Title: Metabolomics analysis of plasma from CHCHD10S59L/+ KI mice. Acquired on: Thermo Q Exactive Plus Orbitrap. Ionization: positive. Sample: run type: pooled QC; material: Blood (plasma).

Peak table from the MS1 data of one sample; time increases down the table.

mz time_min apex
263.129 1.32 6.1e5
222.069 1.32 6.0e5
61.041 1.32 5.9e5
389.135 1.32 5.8e5
167.071 1.32 5.3e5
451.391 1.32 4.9e5
449.375 1.32 3.1e6
540.235 1.32 2.9e6
163.148 1.32 2.8e6
123.081 1.32 2.8e6
182.986 1.32 2.5e6
242.176 1.32 2.2e6
343.166 1.32 1.9e6
181.159 1.32 1.9e6
159.117 1.32 1.5e6
254.176 1.32 1.2e6
336.173 1.32 1.1e6
266.175 1.32 9.7e5
336.253 1.32 9.6e5
282.207 1.32 8.0e5
157.123 1.32 7.6e5
280.155 1.32 6.9e5
279.171 1.32 6.7e5
225.113 1.32 6.7e5
120.081 1.32 6.7e5
177.047 1.32 6.6e5
243.088 1.32 6.3e5
139.988 1.32 6.2e5
133.065 1.32 5.8e5
190.160 1.32 5.0e5
208.170 1.33 3.0e6
306.207 1.33 2.1e6
227.139 1.33 1.4e6
238.181 1.33 7.9e5
269.096 1.33 5.9e5
358.223 1.33 5.7e5
201.160 1.33 5.6e5
286.166 1.33 5.3e5
251.086 1.33 3.3e6
137.133 1.33 1.7e6
177.128 1.33 1.5e6
312.218 1.33 1.3e6
499.375 1.33 1.2e6
305.187 1.33 1.1e6
201.106 1.33 1.1e6
224.165 1.33 9.0e5
453.407 1.33 7.0e5
295.203 1.33 6.8e5
160.076 1.33 6.3e5
193.086 1.33 6.2e5
74.097 1.33 6.0e5
347.125 1.33 5.3e5
249.186 1.33 5.3e5
298.202 1.33 5.3e5
270.071 1.33 5.1e5
223.989 1.33 5.0e5
301.119 1.34 3.3e6
256.191 1.34 3.1e6
138.128 1.34 2.4e6
230.176 1.34 2.3e6
183.150 1.34 1.6e6
268.074 1.34 1.4e6
166.087 1.34 1.2e6
227.128 1.34 1.0e6
188.071 1.34 9.3e5
173.097 1.34 8.2e5
197.118 1.34 7.4e5
166.159 1.34 7.3e5
288.254 1.34 7.1e5
167.143 1.34 6.7e5
233.075 1.34 6.4e5
222.150 1.34 6.1e5
251.176 1.34 5.2e5
169.123 1.34 3.0e6
268.228 1.34 2.8e6
151.112 1.34 2.4e6
209.118 1.34 2.1e6
85.066 1.34 1.9e6
211.133 1.34 1.4e6
258.171 1.34 1.2e6
229.144 1.34 1.2e6
185.118 1.34 9.6e5
187.133 1.34 9.4e5
176.107 1.34 6.9e5
162.055 1.34 5.4e5
195.102 1.34 5.3e5
195.138 1.35 3.6e6
145.102 1.35 2.4e6
250.142 1.35 2.0e6
214.144 1.35 2.0e6
164.144 1.35 1.7e6
180.139 1.35 1.7e6
179.107 1.35 1.3e6
437.375 1.35 1.3e6
203.128 1.35 1.1e6
357.174 1.35 1.0e6
496.422 1.35 9.5e5
379.179 1.35 9.0e5
240.160 1.35 8.8e5
199.133 1.35 8.7e5
467.386 1.35 7.9e5
331.130 1.35 6.8e5
113.964 1.35 6.5e5
242.139 1.35 6.0e5
345.145 1.35 5.7e5
251.201 1.35 5.6e5
268.155 1.35 5.5e5
271.202 1.35 6.3e5
272.186 1.35 5.8e5
281.187 1.35 5.2e5
333.145 1.36 6.0e5
127.112 1.36 3.5e6
797.581 1.36 9.5e5
106.066 1.36 9.1e5
340.213 1.36 8.6e5
546.401 1.36 2.7e6
244.155 1.36 2.6e6
330.265 1.36 2.0e6
425.375 1.36 1.7e6
71.050 1.36 1.6e6
373.275 1.36 1.4e6
216.196 1.36 1.4e6
69.071 1.36 1.4e6
453.370 1.36 1.3e6
600.470 1.36 1.2e6
695.512 1.36 1.2e6
108.081 1.36 9.9e5
103.055 1.36 9.6e5
289.065 1.36 9.4e5
330.247 1.36 9.4e5
140.107 1.36 8.4e5
428.162 1.36 7.8e5
238.144 1.36 7.5e5
481.365 1.36 6.7e5
270.171 1.36 6.6e5
178.123 1.36 6.3e5
59.037 1.36 6.3e5
115.055 1.37 3.0e6
496.274 1.37 3.0e6
526.432 1.37 2.9e6
191.107 1.37 2.8e6
367.296 1.37 2.7e6
189.112 1.37 2.7e6
327.265 1.37 2.6e6
590.428 1.37 2.5e6
512.417 1.37 2.2e6
100.076 1.37 2.1e6
634.454 1.37 2.1e6
570.459 1.37 1.9e6
255.175 1.37 1.9e6
468.391 1.37 1.9e6
717.526 1.37 1.5e6
285.255 1.37 1.5e6
159.102 1.37 1.4e6
132.081 1.37 1.4e6
151.087 1.37 1.4e6
65.039 1.37 1.3e6
337.249 1.37 1.1e6
323.197 1.37 1.1e6
310.202 1.37 1.0e6
143.120 1.37 1.0e6
610.784 1.37 9.8e5
678.481 1.37 9.5e5
584.475 1.37 9.2e5
775.568 1.37 8.9e5
367.271 1.37 8.8e5
379.260 1.37 8.6e5
630.463 1.37 7.8e5
83.050 1.37 7.7e5
644.497 1.37 7.1e5
666.994 1.37 6.7e5
357.276 1.37 6.7e5
258.186 1.37 5.4e5
171.115 1.37 3.3e6
369.276 1.37 3.2e6
482.295 1.37 3.1e6
355.260 1.37 3.1e6
272.201 1.37 3.0e6
351.265 1.37 2.8e6
262.217 1.37 2.7e6
242.076 1.37 2.4e6
429.169 1.37 2.4e6
516.300 1.37 2.3e6
397.308 1.37 2.3e6
400.154 1.37 2.3e6
367.260 1.37 2.3e6
426.323 1.37 2.3e6
283.075 1.37 2.2e6
599.505 1.37 2.2e6
280.228 1.37 2.1e6
251.186 1.37 2.1e6
746.546 1.37 2.0e6
381.276 1.37 1.9e6
322.202 1.37 1.9e6
80.050 1.37 1.9e6
515.316 1.37 1.8e6
575.505 1.37 1.8e6
86.061 1.37 1.8e6
276.197 1.37 1.7e6
625.521 1.37 1.6e6
